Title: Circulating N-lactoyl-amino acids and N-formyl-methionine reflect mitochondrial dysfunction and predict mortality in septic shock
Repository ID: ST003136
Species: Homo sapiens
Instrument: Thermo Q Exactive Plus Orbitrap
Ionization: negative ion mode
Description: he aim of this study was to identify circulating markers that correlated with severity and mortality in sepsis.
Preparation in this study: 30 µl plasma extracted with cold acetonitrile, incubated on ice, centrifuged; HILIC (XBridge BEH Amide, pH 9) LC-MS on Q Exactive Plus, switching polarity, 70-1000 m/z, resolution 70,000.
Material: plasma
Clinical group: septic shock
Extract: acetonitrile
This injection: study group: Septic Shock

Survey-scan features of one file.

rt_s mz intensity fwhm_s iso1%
490 195.051 9.9e5 113 7
490 193.035 1.3e5 98 -
490 174.041 1.1e5 212 -
490 247.051 8.5e4 33 -
490 313.186 8.3e4 17 -
491 131.083 1.2e6 22 6
491 159.114 5.4e5 10 9
491 132.030 3.1e5 49 -
491 185.091 1.0e5 18 -
491 347.060 9.0e4 18 -
491 385.017 8.7e4 18 -
492 135.030 1.4e6 126 -
492 155.002 1.3e6 31 -
492 319.064 3.5e5 16 11
492 265.057 2.4e5 18 9
492 189.125 2.0e5 11 -
492 247.166 9.8e4 12 -
493 145.062 1.9e5 92 -
496 227.102 1.6e5 26 -
498 235.954 7.0e4 66 -
501 155.002 1.3e6 12 -
508 155.002 1.4e6 26 -
516 173.130 5.4e5 12 10
516 191.032 7.9e4 85 -
517 132.030 2.8e5 112 -
517 191.011 1.6e5 47 -
521 91.030 2.0e5 6 -
526 88.988 6.6e5 77 -
527 83.025 6.3e5 50 -
527 91.030 2.2e5 23 -
532 112.040 1.2e5 253 -
533 583.913 9.3e4 93 -
534 155.002 1.3e6 5 -
534 316.045 1.8e5 182 20
534 323.146 7.4e4 24 -
536 103.040 2.9e5 11 6
537 78.959 8.4e5 33 -
537 190.036 4.6e5 113 -
537 191.011 1.5e5 113 -
537 485.936 1.2e5 75 -
539 688.997 9.5e4 40 -
539 248.024 7.5e4 102 -
541 372.971 8.2e4 64 -
541 313.004 8.1e4 77 -
542 88.988 6.1e5 9 3
542 425.998 2.5e5 78 -
542 561.931 1.0e5 83 18
542 508.001 8.1e4 65 -
542 190.018 6.3e4 136 -
543 342.000 1.5e6 69 -
543 463.954 3.2e5 78 16
544 155.002 1.3e6 14 -
547 293.998 7.6e4 78 -
549 294.994 2.8e5 83 -
551 136.033 3.6e5 8 -
551 103.040 3.2e5 331 -
551 343.979 1.6e5 49 -
551 710.979 7.4e4 50 -
552 343.987 4.7e5 8 -
552 343.004 1.8e5 62 -
552 300.005 8.0e4 62 -
556 129.019 5.7e5 19 -
556 91.030 2.2e5 11 -
557 111.009 1.1e6 8 -
557 136.033 3.2e5 9 -
559 88.988 6.4e5 13 -
559 461.965 1.0e5 78 -
565 111.009 1.1e6 5 -
565 78.959 7.7e5 10 -
565 136.033 3.3e5 8 -
565 273.891 6.7e4 90 -
566 191.013 1.3e5 15 -
568 315.042 1.4e6 244 -
568 111.009 1.1e6 33 -
570 129.019 5.3e5 10 -
572 87.009 4.6e5 213 -
575 136.033 3.3e5 181 -
577 200.986 1.8e5 145 -
578 133.014 4.9e5 197 -
580 78.959 7.8e5 14 -
580 88.988 5.8e5 59 -
580 129.019 5.4e5 131 -
584 91.030 2.4e5 22 -
585 155.002 1.4e6 164 -
585 101.025 2.8e5 299 -
585 122.025 8.1e4 22 -
585 198.984 7.2e4 266 -
593 91.030 2.0e5 22 -
594 122.025 6.5e4 17 -
612 191.011 8.9e4 43 -
613 91.030 2.0e5 9 -
614 191.012 7.7e4 71 -
623 78.959 6.9e5 19 -
625 74.025 6.5e4 138 -
629 181.010 3.7e5 325 -
633 364.961 8.2e4 184 -
638 263.013 8.1e4 188 -
646 344.005 6.7e4 231 -
647 305.023 7.1e4 299 -
653 91.030 1.6e5 12 -
659 78.959 6.6e5 21 -
662 122.025 6.5e4 18 -
666 276.895 6.9e4 207 -
666 278.932 6.6e4 220 -
672 91.030 1.5e5 13 -
672 256.950 7.6e4 234 -
678 89.025 1.2e6 21 -
679 122.025 6.9e4 26 -
681 191.011 8.0e4 26 -
682 78.959 7.0e5 23 -
692 91.030 1.4e5 14 -
694 174.947 9.4e5 328 -
701 191.012 7.9e4 35 -
705 78.959 6.6e5 12 -
705 246.950 1.1e5 225 -
708 91.030 1.5e5 30 -
718 155.002 1.2e6 5 -
718 89.025 1.1e6 12 -
718 254.914 8.1e4 317 -
729 191.012 7.0e4 29 -
730 89.025 1.2e6 16 -
730 116.929 1.1e6 174 -
734 234.914 2.4e5 138 -
734 191.029 7.2e4 63 -
735 92.035 7.5e5 464 -
735 252.925 4.4e5 180 -
735 330.902 1.2e5 122 18
740 91.030 1.3e5 9 -
742 191.011 7.5e4 34 -
751 191.012 7.0e4 38 -
753 312.891 1.3e5 130 -
759 89.025 1.2e6 17 -
759 78.959 5.0e5 16 -
759 191.012 6.3e4 39 -
761 91.030 1.3e5 10 -
763 143.916 1.2e5 165 -
768 135.030 2.6e5 29 -
782 89.025 1.1e6 18 -
790 91.030 1.1e5 14 -
795 135.030 2.5e5 5 -
801 91.030 1.2e5 9 -
807 91.030 1.2e5 5 -
810 89.025 1.1e6 7 -
815 135.030 2.4e5 21 -
818 273.891 1.5e5 120 24
826 91.030 1.3e5 24 -
830 135.030 2.4e5 75 -
845 234.976 1.5e5 148 -
845 364.889 6.5e4 83 -
847 293.176 3.9e5 10 20
847 467.141 8.2e4 10 22
849 89.025 1.1e6 32 -
849 122.025 7.6e4 172 -
850 91.030 3.2e5 9 -
852 265.148 1.7e5 4 -
853 325.184 2.6e5 5 -
853 311.169 2.3e5 4 -
853 227.202 1.3e5 7 -
853 241.217 8.1e4 5 -
854 255.233 1.4e6 5 18
854 106.041 1.8e5 17 -
854 339.200 1.2e5 6 -
854 281.249 9.2e4 4 -
856 116.929 1.3e6 113 -
856 283.264 1.3e6 6 18
856 91.030 4.4e5 5 -
856 118.041 1.7e5 16 -
856 220.971 1.5e5 110 -
856 130.041 1.3e5 10 -
856 120.057 1.0e5 16 -
856 144.057 8.0e4 9 -
856 116.025 7.7e4 9 -
856 132.057 7.2e4 10 -
857 227.005 7.0e5 72 -
857 304.928 1.9e5 68 -
857 352.213 1.5e5 6 22
857 142.041 9.7e4 9 -
857 252.979 7.6e4 74 -
857 228.005 6.3e4 69 -
858 134.047 8.6e4 21 -
863 182.032 2.5e5 348 7
863 391.289 7.5e4 9 31
865 166.984 1.2e6 77 -
865 232.979 1.1e6 127 -
865 223.020 1.4e5 326 -
866 94.981 1.3e6 16 -
866 168.981 7.9e4 66 -
869 292.946 3.1e5 92 -
869 246.981 1.5e5 51 -
869 244.961 1.5e5 77 -
869 285.990 1.1e5 52 -
869 196.903 8.9e4 249 -
869 262.955 6.9e4 57 -
870 233.924 1.6e5 85 -
870 234.922 1.1e5 83 -
873 181.010 3.7e5 57 -
873 167.983 1.2e5 69 -
875 336.964 7.2e4 50 -
878 89.025 7.6e5 22 -
878 370.869 1.1e5 83 -
882 257.016 1.0e5 58 -
883 197.994 1.4e5 62 -
884 315.042 7.9e5 51 12
884 256.962 2.1e5 61 -
884 313.053 7.0e4 36 23
884 374.328 6.6e4 9 -
885 196.994 1.4e6 65 -
885 232.925 1.0e6 99 -
885 174.955 6.4e5 95 -
885 310.902 4.9e5 79 -
885 292.892 3.4e5 73 -
885 233.978 1.0e5 120 -
885 198.991 1.0e5 61 -
885 348.935 8.0e4 39 22
885 293.891 7.5e4 69 -
885 312.899 7.4e4 53 -
887 154.948 1.2e6 87 -
887 254.961 3.5e5 58 -
887 286.912 3.3e5 125 -
887 288.909 1.5e5 125 -
887 248.987 9.8e4 56 -
887 334.939 8.4e4 61 26
888 155.947 1.2e5 77 -
888 156.944 8.0e4 65 -
889 173.958 9.5e5 102 15
889 172.951 6.9e4 56 -
893 311.902 1.0e5 74 -
895 418.902 1.4e5 49 -
900 276.943 6.6e4 51 -
902 74.025 6.7e4 5 -
909 126.905 4.4e5 30 -
911 85.005 3.9e5 22 -
913 83.025 9.1e5 67 -
913 74.025 6.2e4 10 -
918 126.905 6.2e5 10 -
